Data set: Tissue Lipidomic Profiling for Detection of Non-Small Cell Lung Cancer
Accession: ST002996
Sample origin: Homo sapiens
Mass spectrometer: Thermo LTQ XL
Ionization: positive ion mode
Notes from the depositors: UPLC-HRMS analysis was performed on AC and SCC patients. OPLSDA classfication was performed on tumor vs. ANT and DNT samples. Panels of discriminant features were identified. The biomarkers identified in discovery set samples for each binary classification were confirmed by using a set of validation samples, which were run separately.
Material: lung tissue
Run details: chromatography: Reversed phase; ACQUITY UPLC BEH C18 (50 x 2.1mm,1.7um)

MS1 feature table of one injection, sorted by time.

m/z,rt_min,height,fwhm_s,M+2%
770.6028,11.88,4.1e6,21,-
866.6626,11.88,2.3e6,55,23
167.0127,11.88,1.3e6,225,-
626.5194,11.88,7.4e5,19,-
875.6704,11.88,7.4e5,28,-
158.1539,11.88,6.8e5,75,-
690.6499,11.88,5.3e5,18,-
402.1822,11.88,4.6e5,134,-
858.7135,11.88,4.5e5,19,-
620.5603,11.90,1.6e6,36,-
386.3533,11.90,7.3e5,81,-
166.0975,11.90,4.4e5,91,-
630.5531,11.90,4.4e5,28,-
654.5792,11.92,2.0e6,20,-
632.5972,11.92,1.9e6,30,-
144.9821,11.92,1.3e6,155,-
686.6053,11.92,8.1e5,22,-
615.5903,11.92,6.3e5,23,-
275.2773,11.92,5.8e5,117,-
401.3412,11.92,4.7e5,30,-
701.4089,11.92,4.0e5,8,-
852.6744,11.94,1.2e6,27,-
708.5100,11.94,6.7e5,88,-
138.1025,11.94,4.8e5,69,-
628.6022,11.94,4.3e5,34,-
761.2196,11.96,5.2e6,26,18
423.3063,11.96,7.0e5,83,-
146.9802,11.96,6.3e5,111,-
205.0682,11.96,6.1e5,82,-
229.1992,11.96,5.1e5,127,-
560.5012,11.98,1.6e6,111,-
625.5161,11.98,1.6e6,22,-
261.2422,11.98,7.4e5,90,-
872.6499,11.98,4.8e5,14,-
128.0707,11.98,4.4e5,103,-
789.5448,11.98,4.1e5,14,-
205.0859,11.98,3.7e5,29,-
817.5783,12.00,3.7e5,5,-
646.5766,12.02,2.4e6,26,-
651.5318,12.02,2.2e6,21,-
116.1436,12.02,7.8e5,61,-
606.5812,12.02,6.8e5,30,-
749.5840,12.02,4.3e5,12,-
199.1805,12.02,3.8e5,14,-
851.6707,12.04,3.6e6,33,-
614.5865,12.04,1.0e6,27,-
857.7099,12.04,5.7e5,36,-
628.5635,12.04,5.2e5,20,-
330.3366,12.06,5.5e5,123,-
138.0549,12.06,5.2e5,9,-
229.2274,12.06,5.0e5,99,-
1160.0006,12.06,5.0e5,18,-
600.5718,12.06,4.0e5,12,-
457.2770,12.08,4.8e5,37,-
588.5714,12.08,4.2e5,23,-
793.6737,12.08,3.6e5,20,-
378.3340,12.09,9.3e5,60,-
366.3729,12.09,7.0e5,89,-
682.4862,12.09,6.5e5,88,-
844.6869,12.09,4.3e5,15,-
175.1480,12.09,4.3e5,19,-
257.0995,12.09,4.3e5,46,-
672.5919,12.09,4.0e5,7,-
125.9864,12.09,3.9e5,69,-
102.0918,12.11,5.3e6,139,-
385.3504,12.11,4.1e6,134,-
217.1073,12.11,4.0e5,22,-
297.2617,12.11,4.0e5,29,-
198.1852,12.11,3.7e5,14,-
592.4990,12.13,3.2e6,34,-
368.3523,12.13,4.6e5,48,-
412.3783,12.13,3.6e5,25,-
627.5343,12.15,5.7e6,22,17
551.5031,12.15,1.3e6,15,-
607.4698,12.15,9.5e5,34,-
244.1907,12.15,6.5e5,29,-
1161.0041,12.15,5.6e5,12,-
719.5417,12.15,4.8e5,23,-
722.5971,12.15,4.7e5,56,-
704.6187,12.15,3.7e5,6,-
361.2733,12.17,1.4e6,27,-
804.6679,12.17,1.2e6,30,-
352.3207,12.17,7.9e5,151,-
668.6551,12.17,5.2e5,22,-
828.6475,12.17,4.7e5,58,-
668.5915,12.17,4.6e5,48,-
817.5770,12.17,4.3e5,7,-
586.5404,12.19,1.2e6,23,-
287.2365,12.19,8.8e5,30,-
792.6697,12.19,8.2e5,67,-
676.5865,12.19,7.8e5,29,-
149.0822,12.19,4.8e5,55,-
227.0702,12.19,4.5e5,124,-
694.5449,12.21,9.8e5,28,-
391.2840,12.21,9.0e5,95,-
1187.0213,12.21,6.8e5,27,-
686.4386,12.21,5.5e5,51,-
343.2955,12.21,5.2e5,109,-
647.6162,12.21,4.3e5,18,-
314.2771,12.21,4.1e5,23,-
